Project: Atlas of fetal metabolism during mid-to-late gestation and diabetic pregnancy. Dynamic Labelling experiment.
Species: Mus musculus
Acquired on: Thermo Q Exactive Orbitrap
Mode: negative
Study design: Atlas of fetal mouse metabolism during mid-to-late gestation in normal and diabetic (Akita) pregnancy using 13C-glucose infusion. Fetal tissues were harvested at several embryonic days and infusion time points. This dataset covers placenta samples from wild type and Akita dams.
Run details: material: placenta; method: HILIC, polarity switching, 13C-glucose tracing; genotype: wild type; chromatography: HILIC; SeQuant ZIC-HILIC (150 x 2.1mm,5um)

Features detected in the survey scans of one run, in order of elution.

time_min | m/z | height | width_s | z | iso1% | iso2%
1.79 | 870.584 | 4.7e5 | 24 | 1 | 54 | -
1.79 | 242.175 | 4.6e5 | 12 | - | - | -
1.79 | 385.177 | 4.5e5 | 12 | 1 | 30 | -
1.79 | 186.112 | 4.5e5 | 12 | - | - | -
1.79 | 524.276 | 4.0e5 | 12 | - | - | -
1.79 | 308.259 | 3.8e5 | 12 | - | - | -
1.79 | 500.276 | 3.0e5 | 8 | - | - | -
1.79 | 290.212 | 2.6e5 | 15 | - | - | -
1.79 | 462.297 | 2.3e5 | 11 | - | - | -
1.79 | 464.313 | 2.1e5 | 12 | - | - | -
1.79 | 698.556 | 1.8e5 | 12 | - | - | -
1.79 | 70.317 | 1.8e5 | 12 | - | - | -
1.79 | 148.951 | 1.8e5 | 8 | - | - | -
1.83 | 314.269 | 3.3e6 | 11 | - | - | -
1.83 | 312.254 | 2.1e6 | 11 | 1 | 20 | -
1.83 | 226.217 | 1.6e6 | 11 | - | - | -
1.83 | 129.091 | 1.3e6 | 11 | - | - | -
1.83 | 436.282 | 1.0e6 | 11 | - | - | -
1.83 | 763.558 | 1.0e6 | 18 | 1 | 46 | -
1.83 | 452.277 | 7.8e5 | 11 | - | - | -
1.83 | 514.282 | 6.5e5 | 11 | - | - | -
1.83 | 417.154 | 4.6e5 | 9 | - | - | -
1.83 | 308.222 | 4.2e5 | 11 | - | - | -
1.83 | 761.543 | 4.1e5 | 14 | 1 | 31 | -
1.83 | 794.553 | 3.4e5 | 21 | 1 | 44 | -
1.83 | 478.292 | 2.4e5 | 11 | - | - | -
1.83 | 210.149 | 2.0e5 | 17 | - | - | -
1.83 | 200.128 | 2.0e5 | 11 | - | - | -
1.83 | 306.206 | 1.8e5 | 11 | - | - | -
1.83 | 156.102 | 1.7e5 | 24 | - | - | -
1.88 | 313.119 | 7.9e5 | 15 | - | - | -
1.88 | 229.155 | 7.1e5 | 9 | - | - | -
1.88 | 165.039 | 4.6e5 | 14 | - | - | -
1.88 | 628.323 | 4.2e5 | 9 | - | - | -
1.88 | 846.584 | 4.0e5 | 24 | 1 | 55 | 27
1.88 | 326.232 | 1.8e5 | 12 | - | - | -
1.93 | 556.323 | 1.3e7 | 12 | 1 | 28 | -
1.93 | 584.355 | 6.3e6 | 12 | 1 | 30 | 6
1.93 | 129.054 | 5.2e6 | 12 | - | - | -
1.93 | 409.235 | 4.9e6 | 12 | 1 | 20 | -
1.93 | 115.075 | 3.8e6 | 9 | - | - | -
1.93 | 437.266 | 1.9e6 | 12 | 1 | 23 | -
1.93 | 580.324 | 1.7e6 | 12 | - | - | -
1.93 | 435.250 | 1.2e6 | 12 | - | - | -
1.93 | 328.248 | 1.2e6 | 12 | - | - | -
1.93 | 582.339 | 1.1e6 | 12 | - | - | -
1.93 | 604.324 | 9.6e5 | 12 | 1 | 34 | 25
1.93 | 253.216 | 9.4e5 | 12 | - | - | -
1.93 | 431.217 | 6.7e5 | 12 | - | - | -
1.93 | 343.190 | 4.7e5 | 12 | - | - | -
1.93 | 457.233 | 4.6e5 | 12 | - | - | -
1.93 | 459.248 | 3.8e5 | 12 | - | - | -
1.93 | 463.282 | 3.2e5 | 12 | - | - | -
1.93 | 522.354 | 2.4e5 | 12 | - | - | -
1.93 | 160.096 | 2.4e5 | 12 | - | - | -
1.93 | 152.994 | 2.0e5 | 12 | - | - | -
1.98 | 202.107 | 2.6e6 | 9 | - | - | -
1.98 | 225.185 | 1.3e6 | 12 | - | - | -
1.98 | 170.117 | 8.2e5 | 21 | 1 | 9 | -
1.98 | 407.279 | 7.1e5 | 12 | - | - | -
1.98 | 345.206 | 6.6e5 | 12 | - | - | -
1.98 | 267.113 | 5.0e5 | 12 | - | - | -
1.98 | 234.572 | 2.7e5 | 12 | - | - | -
1.98 | 483.114 | 2.4e5 | 15 | - | - | -
1.98 | 112.984 | 2.0e5 | 12 | - | - | -
2.03 | 172.990 | 4.1e6 | 12 | - | - | -
2.03 | 135.044 | 2.3e6 | 12 | - | - | -
2.03 | 199.169 | 1.1e6 | 12 | - | - | -
2.03 | 172.097 | 1.0e6 | 12 | - | - | -
2.03 | 130.086 | 2.3e5 | 10 | - | - | -
2.03 | 136.039 | 2.1e5 | 10 | - | - | -
2.03 | 227.139 | 1.9e5 | 18 | - | - | -
2.08 | 121.028 | 9.1e6 | 13 | 1 | 7 | -
2.08 | 199.144 | 3.4e6 | 9 | 1 | 10 | -
2.08 | 181.133 | 1.6e6 | 9 | - | - | -
2.08 | 186.112 | 1.5e6 | 13 | - | - | -
2.08 | 178.050 | 1.2e6 | 13 | - | - | -
2.08 | 117.054 | 1.0e6 | 9 | - | - | -
2.08 | 162.959 | 8.6e5 | 72 | - | - | -
2.08 | 187.108 | 4.5e5 | 9 | - | - | -
2.08 | 115.039 | 4.0e5 | 13 | - | - | -
2.14 | 400.866 | 6.1e5 | 74 | 1 | 5 | -
2.14 | 334.895 | 5.1e5 | 100 | 1 | 3 | -
2.14 | 440.859 | 2.5e5 | 87 | - | - | -
2.25 | 183.065 | 4.8e6 | 17 | 1 | 10 | -
2.25 | 188.985 | 1.4e6 | 10 | - | - | -
2.25 | 139.075 | 6.9e5 | 17 | 1 | 7 | -
2.30 | 149.000 | 5.7e5 | 13 | 1 | 4 | -
2.30 | 210.007 | 5.2e5 | 23 | 1 | 5 | -
2.36 | 94.979 | 1.2e6 | 70 | - | - | -
2.36 | 194.012 | 2.1e5 | 27 | 1 | 6 | -
2.41 | 134.046 | 2.8e5 | 27 | 1 | 6 | -
2.59 | 83.024 | 2.0e5 | 27 | - | - | -
2.70 | 204.065 | 5.3e5 | 24 | 1 | 11 | -
2.70 | 121.039 | 4.0e5 | 17 | 1 | 6 | -
2.81 | 125.034 | 4.0e5 | 34 | 1 | 5 | -
2.93 | 212.001 | 2.7e6 | 14 | 1 | 8 | 4
2.93 | 87.007 | 5.7e5 | 23 | 1 | 3 | -
2.93 | 189.033 | 3.5e5 | 41 | 1 | 6 | 5
2.98 | 89.023 | 3.6e5 | 10 | - | - | -
2.98 | 190.071 | 2.4e5 | 40 | - | - | -
2.98 | 155.045 | 2.0e5 | 41 | 1 | 6 | -
3.04 | 218.102 | 1.1e6 | 57 | 1 | 9 | -
3.04 | 130.050 | 2.0e5 | 40 | 1 | 6 | -
3.15 | 166.017 | 2.3e6 | 23 | 1 | 4 | 4
3.15 | 110.974 | 2.0e5 | 13 | - | - | -
3.21 | 89.023 | 2.1e7 | 13 | - | - | -
3.26 | 92.033 | 2.6e6 | 10 | - | - | -
3.26 | 181.049 | 1.0e6 | 27 | 1 | 10 | -
3.26 | 196.027 | 1.9e5 | 27 | - | - | -
3.31 | 111.019 | 3.1e6 | 20 | 1 | 4 | 1
3.37 | 164.070 | 3.0e6 | 36 | - | - | -
3.37 | 82.953 | 4.8e5 | 13 | - | - | -
3.43 | 92.033 | 1.2e7 | 13 | - | - | -
3.43 | 89.020 | 1.3e6 | 20 | - | - | -
3.43 | 103.039 | 6.9e5 | 77 | - | - | -
3.43 | 134.046 | 6.6e5 | 30 | 1 | 5 | -
3.43 | 89.019 | 5.7e5 | 20 | - | - | -
3.43 | 89.033 | 3.2e5 | 13 | - | - | -
3.43 | 89.018 | 2.8e5 | 24 | - | - | -
3.48 | 89.026 | 1.7e6 | 24 | 1 | 9 | 90
3.48 | 89.027 | 5.6e5 | 33 | - | - | -
3.48 | 160.060 | 1.8e5 | 47 | - | - | -
3.54 | 89.023 | 2.3e8 | 24 | 1 | 0 | 1
3.54 | 90.026 | 9.1e6 | 20 | 1 | 11 | -
3.54 | 187.041 | 8.8e6 | 24 | 1 | 7 | 1
3.54 | 186.044 | 2.2e6 | 24 | 1 | 8 | 27
3.54 | 87.007 | 9.4e5 | 24 | 1 | 5 | 24
3.54 | 190.051 | 7.0e5 | 24 | 1 | 4 | -
3.54 | 71.012 | 2.0e5 | 27 | - | - | -
3.65 | 221.011 | 2.5e5 | 30 | - | - | -
3.65 | 89.029 | 1.7e5 | 20 | - | - | -
3.71 | 94.979 | 1.4e6 | 80 | - | - | -
3.81 | 165.074 | 2.6e6 | 13 | - | - | -
3.81 | 152.001 | 2.6e6 | 23 | 1 | 3 | 4
3.81 | 147.044 | 2.1e6 | 13 | - | - | -
3.81 | 249.048 | 5.1e5 | 13 | - | - | -
3.81 | 119.034 | 2.2e5 | 19 | - | - | -
3.81 | 351.131 | 1.9e5 | 10 | - | - | -
3.81 | 204.063 | 1.8e5 | 13 | - | - | -
3.87 | 146.965 | 5.7e5 | 10 | - | - | -
3.87 | 112.050 | 2.6e5 | 23 | - | - | -
3.92 | 156.102 | 1.9e5 | 26 | 1 | 8 | -
3.97 | 217.082 | 3.5e5 | 30 | 1 | 8 | -
4.03 | 111.019 | 1.1e6 | 20 | 1 | 4 | -
4.03 | 243.061 | 3.3e5 | 23 | 1 | 10 | -
4.03 | 126.904 | 2.4e5 | 10 | - | - | -
4.15 | 157.012 | 5.4e5 | 17 | 1 | 5 | -
4.15 | 279.038 | 2.2e5 | 27 | 1 | 11 | 34
4.20 | 128.034 | 3.9e6 | 20 | 1 | 5 | -
4.20 | 135.030 | 2.9e6 | 20 | 1 | 5 | -
4.20 | 160.060 | 2.9e5 | 20 | 1 | 7 | -
4.26 | 146.044 | 1.6e6 | 23 | 1 | 5 | -
4.26 | 116.034 | 2.3e5 | 23 | - | - | -
4.31 | 130.086 | 2.0e7 | 23 | 1 | 0 | -
4.31 | 131.089 | 1.3e6 | 23 | 1 | 2 | -
4.37 | 124.990 | 1.7e6 | 16 | 1 | 2 | 4
4.37 | 193.070 | 1.5e6 | 23 | 1 | 8 | 2
4.37 | 189.039 | 7.7e5 | 20 | 1 | 9 | -
4.37 | 142.086 | 3.7e5 | 23 | 1 | 8 | -
4.42 | 101.023 | 2.1e5 | 29 | - | - | -
4.42 | 337.043 | 2.1e5 | 26 | 1 | 16 | -
4.47 | 75.007 | 3.1e5 | 16 | - | - | -
4.53 | 148.042 | 3.9e6 | 19 | - | - | -
4.58 | 129.018 | 4.1e6 | 19 | 1 | 5 | -
4.58 | 191.018 | 2.0e6 | 19 | 1 | 6 | -
4.58 | 289.055 | 3.0e5 | 22 | 1 | 10 | -
4.58 | 85.028 | 2.5e5 | 19 | - | - | -
4.63 | 113.034 | 2.6e5 | 19 | - | - | -
4.63 | 160.097 | 2.0e5 | 25 | 1 | 8 | -
4.68 | 267.073 | 8.6e6 | 24 | 1 | 10 | 1
4.68 | 184.097 | 1.0e6 | 22 | 1 | 9 | -
4.68 | 202.107 | 3.4e5 | 31 | 1 | 12 | -
4.68 | 144.974 | 3.3e5 | 34 | - | - | -
4.68 | 264.108 | 2.1e5 | 18 | 1 | 12 | -
4.68 | 406.133 | 2.1e5 | 21 | 1 | 15 | -
4.74 | 116.070 | 1.7e7 | 15 | 1 | 5 | -
4.74 | 203.081 | 1.1e7 | 15 | 1 | 12 | -
4.74 | 225.063 | 8.0e5 | 15 | 1 | 12 | -
4.74 | 320.160 | 4.0e5 | 15 | 1 | 18 | -
4.74 | 171.076 | 1.7e5 | 21 | - | - | -
4.79 | 169.097 | 3.0e6 | 27 | 1 | 8 | -
4.79 | 178.071 | 2.6e6 | 24 | 1 | 6 | 1
4.79 | 171.065 | 8.1e5 | 18 | 1 | 10 | -
4.79 | 127.075 | 4.8e5 | 18 | 1 | 7 | -
4.79 | 173.055 | 2.9e5 | 18 | - | - | -
4.79 | 88.039 | 2.7e5 | 24 | - | - | -
4.84 | 94.979 | 1.6e6 | 61 | - | - | -
4.84 | 152.994 | 4.5e5 | 18 | - | - | -
4.84 | 102.055 | 4.0e5 | 24 | 1 | 5 | -
4.84 | 175.071 | 3.5e5 | 18 | 1 | 8 | -
4.84 | 196.027 | 3.4e5 | 21 | 1 | 7 | 4
4.88 | 151.025 | 8.0e6 | 18 | 1 | 5 | -
4.88 | 145.060 | 2.2e5 | 27 | - | - | -
4.98 | 105.018 | 5.9e5 | 15 | - | - | -
4.98 | 179.055 | 5.4e5 | 18 | 1 | 6 | -
5.03 | 146.081 | 3.0e5 | 23 | 1 | 5 | -
5.03 | 149.044 | 2.0e5 | 19 | - | - | -
5.08 | 136.039 | 3.6e5 | 19 | 1 | 7 | -
5.14 | 300.038 | 5.6e5 | 54 | 1 | 9 | 5
5.14 | 228.931 | 2.7e5 | 27 | - | - | -
5.14 | 154.050 | 2.6e5 | 19 | 1 | 7 | -
5.14 | 122.966 | 2.3e5 | 40 | - | - | -
5.14 | 162.959 | 2.0e5 | 27 | - | - | -
5.14 | 188.938 | 1.9e5 | 33 | - | - | -
5.19 | 163.060 | 1.6e6 | 20 | 1 | 6 | 1
5.19 | 88.039 | 3.0e5 | 17 | - | - | -
5.19 | 256.058 | 2.4e5 | 17 | 1 | 8 | 35
5.19 | 168.076 | 1.8e5 | 23 | 1 | 7 | -
5.25 | 116.070 | 9.2e6 | 14 | 1 | 5 | -
5.25 | 181.028 | 3.9e5 | 24 | 1 | 4 | 4
5.25 | 242.077 | 2.7e5 | 20 | 1 | 8 | -
5.31 | 243.061 | 1.3e6 | 21 | 1 | 9 | 1
5.31 | 153.029 | 2.0e5 | 21 | - | - | -
5.42 | 80.915 | 7.5e5 | 13 | - | - | -
5.42 | 78.917 | 6.6e5 | 13 | - | - | -
5.42 | 204.912 | 2.4e5 | 34 | - | - | -
5.48 | 150.041 | 1.9e5 | 17 | - | - | -
5.53 | 202.047 | 7.2e5 | 14 | 1 | 9 | -
5.53 | 139.983 | 4.0e5 | 14 | - | - | -
5.53 | 218.021 | 2.4e5 | 14 | - | - | -
5.53 | 163.039 | 1.7e5 | 17 | - | - | -
5.59 | 180.065 | 8.7e6 | 17 | 1 | 10 | -
5.59 | 111.019 | 5.1e5 | 20 | 1 | 5 | -
5.59 | 238.024 | 3.0e5 | 13 | - | - | -
5.59 | 174.039 | 2.8e5 | 23 | 1 | 6 | -
5.65 | 287.051 | 5.0e5 | 20 | 1 | 11 | -
5.65 | 189.002 | 1.9e5 | 16 | - | - | -
5.70 | 167.020 | 2.3e7 | 13 | 1 | 5 | -
5.70 | 335.049 | 4.7e5 | 13 | - | - | -
5.70 | 224.979 | 3.8e5 | 13 | - | - | -
5.70 | 168.017 | 2.8e5 | 13 | - | - | -
5.70 | 124.014 | 1.9e5 | 13 | - | - | -
5.75 | 135.028 | 1.5e7 | 13 | 1 | 4 | 1
5.75 | 173.008 | 1.7e6 | 36 | 1 | 6 | -
5.75 | 282.084 | 1.4e6 | 16 | 1 | 10 | -
5.75 | 226.995 | 1.2e6 | 20 | 1 | 7 | 34
5.75 | 92.927 | 1.0e6 | 16 | - | - | -
5.75 | 211.000 | 9.1e5 | 16 | - | - | -
5.75 | 279.052 | 8.8e5 | 10 | - | - | -
5.75 | 94.924 | 7.0e5 | 16 | - | - | -
5.75 | 246.056 | 5.1e5 | 16 | - | - | -
5.75 | 295.083 | 4.1e5 | 13 | - | - | -
5.75 | 108.901 | 4.1e5 | 13 | - | - | -
5.75 | 179.055 | 4.1e5 | 26 | - | - | -
5.75 | 208.985 | 3.1e5 | 23 | 1 | 8 | 30
5.75 | 196.064 | 2.8e5 | 16 | - | - | -
5.75 | 256.058 | 2.6e5 | 23 | 1 | 8 | 37
5.75 | 75.007 | 2.6e5 | 16 | - | - | -
5.75 | 110.898 | 2.5e5 | 13 | - | - | -
5.75 | 192.987 | 2.5e5 | 13 | - | - | -
5.75 | 99.007 | 2.3e5 | 23 | - | - | -
5.75 | 149.044 | 2.2e5 | 16 | - | - | -
5.75 | 96.968 | 2.2e5 | 16 | - | - | -
5.75 | 248.053 | 2.0e5 | 16 | - | - | -
5.75 | 239.003 | 1.8e5 | 10 | - | - | -
5.81 | 114.055 | 4.3e6 | 23 | 1 | 5 | -
5.81 | 245.042 | 1.7e6 | 13 | 1 | 6 | -
5.81 | 145.013 | 9.4e5 | 16 | 1 | 5 | -
5.81 | 142.997 | 5.7e5 | 54 | - | - | -
5.92 | 220.886 | 4.9e5 | 22 | - | - | -
5.92 | 204.912 | 4.0e5 | 16 | - | - | -
5.92 | 151.060 | 3.6e5 | 16 | - | - | -
5.97 | 101.023 | 2.0e6 | 10 | - | - | -
6.03 | 173.092 | 1.6e6 | 16 | 1 | 7 | -
6.03 | 141.066 | 4.8e5 | 13 | - | - | -
6.08 | 116.958 | 1.7e6 | 22 | - | - | -
6.08 | 169.097 | 9.6e5 | 18 | 1 | 8 | -
6.13 | 146.081 | 1.1e6 | 18 | 1 | 6 | -
6.13 | 141.015 | 9.0e5 | 21 | 1 | 4 | -
6.13 | 225.037 | 8.2e5 | 15 | 1 | 11 | -
6.13 | 83.012 | 6.0e5 | 21 | - | - | -
6.13 | 87.007 | 4.9e5 | 12 | - | - | -
6.13 | 71.012 | 3.4e5 | 18 | - | - | -
6.13 | 181.047 | 3.3e5 | 15 | - | - | -
6.13 | 185.005 | 3.1e5 | 18 | - | - | -
6.13 | 102.055 | 2.9e5 | 21 | - | - | -
6.13 | 97.026 | 2.6e5 | 21 | - | - | -
6.17 | 195.050 | 3.4e7 | 15 | 1 | 7 | 1
6.17 | 101.023 | 1.6e7 | 18 | 1 | 4 | 1
6.17 | 124.006 | 1.3e7 | 12 | - | - | -
6.17 | 308.098 | 9.6e6 | 15 | 1 | 12 | 2
6.17 | 222.097 | 6.0e6 | 18 | 1 | 8 | 1
6.17 | 262.129 | 3.8e6 | 15 | 1 | 12 | 1
6.17 | 99.044 | 1.8e6 | 15 | 1 | 4 | -
6.17 | 73.028 | 1.4e6 | 18 | 1 | 3 | -
6.17 | 156.989 | 1.2e6 | 18 | 1 | 5 | 6
6.17 | 200.979 | 1.1e6 | 18 | 1 | 6 | 7
6.17 | 241.011 | 1.0e6 | 15 | 1 | 9 | 7
6.17 | 160.096 | 9.8e5 | 18 | 1 | 7 | -
6.17 | 220.118 | 7.3e5 | 15 | 1 | 9 | -
6.17 | 290.087 | 7.3e5 | 15 | - | - | -
6.17 | 177.039 | 6.5e5 | 12 | - | - | -
6.17 | 572.078 | 6.3e5 | 12 | 1 | 18 | -
6.17 | 542.327 | 5.8e5 | 12 | 1 | 24 | -
6.17 | 544.307 | 5.5e5 | 15 | 1 | 27 | -
6.17 | 180.005 | 4.4e5 | 18 | - | - | -
6.17 | 170.044 | 3.5e5 | 15 | - | - | -
6.17 | 199.000 | 3.2e5 | 18 | - | - | -
6.17 | 260.149 | 3.2e5 | 12 | - | - | -
6.17 | 346.053 | 2.8e5 | 12 | - | - | -
6.17 | 298.113 | 2.8e5 | 12 | - | - | -
6.17 | 469.202 | 2.8e5 | 12 | - | - | -
6.17 | 197.021 | 2.8e5 | 15 | - | - | -
6.17 | 423.233 | 2.5e5 | 15 | - | - | -
6.17 | 134.046 | 2.5e5 | 15 | - | - | -
6.17 | 130.050 | 2.4e5 | 18 | - | - | -
6.17 | 203.102 | 2.2e5 | 18 | - | - | -
6.17 | 360.105 | 2.2e5 | 12 | - | - | -
6.17 | 437.024 | 2.2e5 | 15 | - | - | -
6.17 | 183.026 | 2.2e5 | 15 | - | - | -
6.17 | 206.102 | 2.0e5 | 18 | - | - | -
6.17 | 223.058 | 1.8e5 | 15 | - | - | -
6.22 | 118.050 | 1.8e7 | 14 | 1 | 4 | -
6.22 | 158.117 | 7.4e6 | 17 | 1 | 8 | -
6.22 | 74.023 | 6.4e5 | 8 | - | - | -
6.22 | 128.070 | 5.4e5 | 20 | - | - | -
6.22 | 144.102 | 4.0e5 | 17 | - | - | -
6.22 | 79.955 | 3.8e5 | 12 | - | - | -
6.22 | 279.155 | 3.7e5 | 12 | - | - | -
6.22 | 292.067 | 3.6e5 | 15 | - | - | -
6.22 | 258.038 | 3.1e5 | 12 | - | - | -
6.22 | 211.000 | 2.3e5 | 12 | - | - | -
6.27 | 285.112 | 4.3e6 | 12 | 1 | 9 | -
6.27 | 263.994 | 1.5e6 | 12 | - | - | -
6.27 | 248.020 | 1.2e6 | 12 | - | - | -
6.27 | 281.021 | 6.2e5 | 9 | - | - | -
6.27 | 433.112 | 5.3e5 | 12 | - | - | -
6.27 | 288.119 | 5.0e5 | 15 | - | - | -
6.27 | 72.008 | 4.9e5 | 14 | - | - | -
6.27 | 265.047 | 4.7e5 | 9 | - | - | -
6.27 | 331.071 | 4.3e5 | 14 | - | - | -
6.27 | 283.132 | 2.5e5 | 15 | - | - | -
6.27 | 432.108 | 1.8e5 | 12 | - | - | -
6.32 | 124.009 | 5.6e6 | 15 | 1 | 7 | 44
6.32 | 410.126 | 4.3e6 | 12 | 1 | 12 | -
6.32 | 408.146 | 3.7e6 | 12 | - | - | -
6.32 | 124.011 | 3.5e6 | 12 | 1 | 11 | 71
6.32 | 124.000 | 2.1e6 | 12 | - | - | -
6.32 | 124.013 | 1.4e6 | 12 | - | - | -
6.32 | 223.962 | 1.1e6 | 15 | - | - | -
6.32 | 165.039 | 5.3e5 | 15 | - | - | -
6.32 | 448.082 | 2.7e5 | 12 | - | - | -
6.32 | 446.103 | 2.7e5 | 12 | - | - | -
6.32 | 262.015 | 1.9e5 | 12 | - | - | -
6.37 | 124.006 | 4.4e8 | 15 | 1 | 0 | 5
6.37 | 286.977 | 1.9e7 | 12 | 1 | 4 | 13
6.37 | 125.009 | 9.6e6 | 15 | - | - | -
6.37 | 249.021 | 9.1e6 | 12 | - | - | -
6.37 | 271.003 | 7.2e6 | 12 | 1 | 4 | 8
6.37 | 79.956 | 3.4e6 | 12 | - | - | -
6.37 | 125.005 | 3.0e6 | 15 | - | - | -
6.37 | 179.972 | 2.8e6 | 18 | - | - | -
6.37 | 537.005 | 1.7e6 | 12 | - | - | -
6.37 | 125.003 | 1.3e6 | 12 | - | - | -
6.37 | 163.998 | 1.2e6 | 15 | - | - | -
6.37 | 106.979 | 8.9e5 | 15 | - | - | -
6.37 | 449.947 | 8.2e5 | 12 | - | - | -
6.37 | 411.991 | 7.9e5 | 12 | - | - | -
6.37 | 574.961 | 7.0e5 | 12 | - | - | -
6.37 | 335.094 | 5.5e5 | 15 | 1 | 10 | -
6.37 | 342.943 | 5.0e5 | 12 | - | - | -
6.37 | 202.989 | 4.7e5 | 18 | - | - | -
6.37 | 326.969 | 4.3e5 | 12 | - | - | -
6.37 | 433.973 | 4.2e5 | 12 | - | - | -
6.37 | 558.987 | 3.6e5 | 12 | - | - | -
6.37 | 181.971 | 1.8e5 | 15 | - | - | -
6.42 | 261.919 | 5.1e5 | 15 | - | - | -
6.42 | 316.033 | 3.1e5 | 15 | - | - | -
6.42 | 424.889 | 3.0e5 | 12 | - | - | -
6.42 | 320.006 | 2.8e5 | 12 | - | - | -
6.42 | 301.911 | 2.4e5 | 15 | - | - | -
6.42 | 408.915 | 1.9e5 | 15 | - | - | -
6.42 | 245.944 | 1.8e5 | 18 | - | - | -
6.47 | 294.028 | 4.6e5 | 13 | - | - | -
6.47 | 157.035 | 3.4e5 | 15 | - | - | -
6.47 | 317.885 | 2.9e5 | 15 | - | - | -
6.47 | 97.003 | 2.8e5 | 13 | - | - | -
6.47 | 399.830 | 2.7e5 | 13 | - | - | -
6.47 | 383.856 | 2.4e5 | 13 | - | - | -
6.52 | 154.061 | 7.9e6 | 13 | 1 | 6 | -
6.52 | 192.017 | 9.3e5 | 16 | 1 | 5 | 6
6.52 | 181.070 | 9.1e5 | 16 | 1 | 7 | -
6.52 | 176.043 | 2.0e5 | 10 | - | - | -
6.58 | 175.023 | 3.0e7 | 16 | 1 | 7 | 1
6.58 | 115.002 | 3.2e6 | 16 | 1 | 4 | -
6.58 | 174.016 | 1.1e6 | 16 | - | - | -
6.58 | 204.912 | 3.0e5 | 44 | - | - | -
6.63 | 138.940 | 9.7e5 | 88 | - | - | -
6.63 | 260.879 | 1.8e5 | 37 | - | - | -
6.68 | 346.055 | 3.4e7 | 16 | 1 | 10 | 2
6.68 | 384.011 | 5.0e6 | 16 | 1 | 10 | 6
6.68 | 421.966 | 1.2e6 | 16 | 1 | 10 | 14
6.68 | 134.046 | 7.4e5 | 16 | - | - | -
6.68 | 368.036 | 6.7e5 | 13 | 1 | 11 | -
6.68 | 459.922 | 3.8e5 | 13 | - | - | -
6.68 | 405.992 | 3.8e5 | 13 | 1 | 10 | -
6.68 | 233.006 | 3.2e5 | 16 | - | - | -
6.68 | 182.930 | 2.6e5 | 88 | - | - | -
6.68 | 156.951 | 2.2e5 | 91 | - | - | -
